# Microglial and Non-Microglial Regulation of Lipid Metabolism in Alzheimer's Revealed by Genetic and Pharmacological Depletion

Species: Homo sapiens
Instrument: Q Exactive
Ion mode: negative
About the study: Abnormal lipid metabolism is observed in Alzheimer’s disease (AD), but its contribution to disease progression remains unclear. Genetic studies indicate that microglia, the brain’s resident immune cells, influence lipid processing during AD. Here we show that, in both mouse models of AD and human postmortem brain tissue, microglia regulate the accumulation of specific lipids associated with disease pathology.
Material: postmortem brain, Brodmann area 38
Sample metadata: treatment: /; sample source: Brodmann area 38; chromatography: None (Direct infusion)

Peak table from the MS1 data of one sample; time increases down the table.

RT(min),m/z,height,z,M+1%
2.11,723.490,7.2e4,-,-
2.11,677.443,6.3e4,-,-
2.11,776.516,4.3e4,-,-
2.12,782.528,5.9e4,-,-
2.13,566.948,9.0e4,-,-
2.13,618.443,8.1e4,-,-
2.13,782.491,8.0e4,-,-
2.13,828.892,7.7e4,-,-
2.13,901.536,7.5e4,-,-
2.13,867.924,7.4e4,-,-
2.13,844.635,7.3e4,-,-
2.13,796.510,7.1e4,-,-
2.13,892.526,6.8e4,-,-
2.13,759.430,6.3e4,-,-
2.13,592.562,6.3e4,-,-
2.13,835.565,5.9e4,-,-
2.13,807.565,5.7e4,-,-
2.13,711.898,5.6e4,-,-
2.13,823.560,5.6e4,-,-
2.13,674.941,5.5e4,-,-
2.13,855.494,5.3e4,-,-
2.13,824.569,5.0e4,-,-
2.15,959.414,8.8e4,-,-
2.15,894.617,5.3e4,-,-
2.15,710.944,4.8e4,-,-
2.16,800.926,9.3e4,-,-
2.16,592.860,4.4e4,-,-
2.18,749.473,9.3e4,-,-
2.18,578.269,5.0e4,-,-
2.18,609.448,4.5e4,-,-
2.19,629.541,7.5e4,-,-
2.19,572.476,6.6e4,-,-
2.19,769.527,6.2e4,-,-
2.20,746.482,5.3e4,-,-
2.22,745.551,4.8e4,-,-
2.22,785.510,9.8e4,-,-
2.22,902.533,9.2e4,-,-
2.22,607.381,8.3e4,-,-
2.22,959.918,7.8e4,-,-
2.22,674.361,7.4e4,-,-
2.22,771.529,7.2e4,-,-
2.22,684.535,6.9e4,-,-
2.22,786.558,6.9e4,-,-
2.22,902.595,6.4e4,-,-
2.24,678.459,9.9e4,-,-
2.24,740.936,6.8e4,-,-
2.24,810.433,6.7e4,-,-
2.24,900.918,6.3e4,-,-
2.24,625.949,6.2e4,-,-
2.24,823.525,6.0e4,-,-
2.24,827.451,6.0e4,-,-
2.24,981.510,5.9e4,-,-
2.24,889.570,5.4e4,-,-
2.24,776.502,5.4e4,-,-
2.25,781.528,9.8e4,-,-
2.25,787.848,9.5e4,-,-
2.25,650.937,9.4e4,-,-
2.25,856.922,9.3e4,-,-
2.25,956.915,9.2e4,-,-
2.25,975.775,9.0e4,-,-
2.25,892.636,8.3e4,-,-
2.25,988.835,8.3e4,-,-
2.25,877.619,8.1e4,-,-
2.25,821.509,7.5e4,-,-
2.25,770.946,6.8e4,-,-
2.25,994.875,5.7e4,-,-
2.26,699.490,5.6e4,-,-
2.26,976.920,5.4e4,-,-
2.26,783.926,4.6e4,-,-
2.27,752.507,9.7e4,-,-
2.27,874.600,7.4e4,-,-
2.27,698.464,6.8e4,-,-
2.27,860.428,6.0e4,-,-
2.28,728.506,6.5e4,-,-
2.28,723.490,5.0e4,-,-
2.29,824.931,9.8e4,-,-
2.29,567.530,8.1e4,-,-
2.29,957.915,7.7e4,-,-
2.29,790.495,6.9e4,-,-
2.29,821.849,6.1e4,-,-
2.29,692.440,5.6e4,-,-
2.29,840.526,5.1e4,-,-
2.29,567.440,4.2e4,-,-
2.30,960.927,9.6e4,-,-
2.30,629.541,6.9e4,-,-
2.30,618.443,6.8e4,-,-
2.30,835.483,6.6e4,-,-
2.30,583.452,6.2e4,-,-
2.30,773.486,5.8e4,-,-
2.30,844.886,5.1e4,-,-
2.31,749.473,8.8e4,-,-
2.31,600.940,6.8e4,-,-
2.31,585.448,6.6e4,-,-
2.31,556.299,5.5e4,-,-
2.31,665.434,5.3e4,-,-
2.31,586.859,4.6e4,-,-
2.35,748.494,6.4e4,-,-
2.36,761.894,8.3e4,-,-
2.37,699.974,9.5e4,2,70
2.37,821.546,8.7e4,-,-
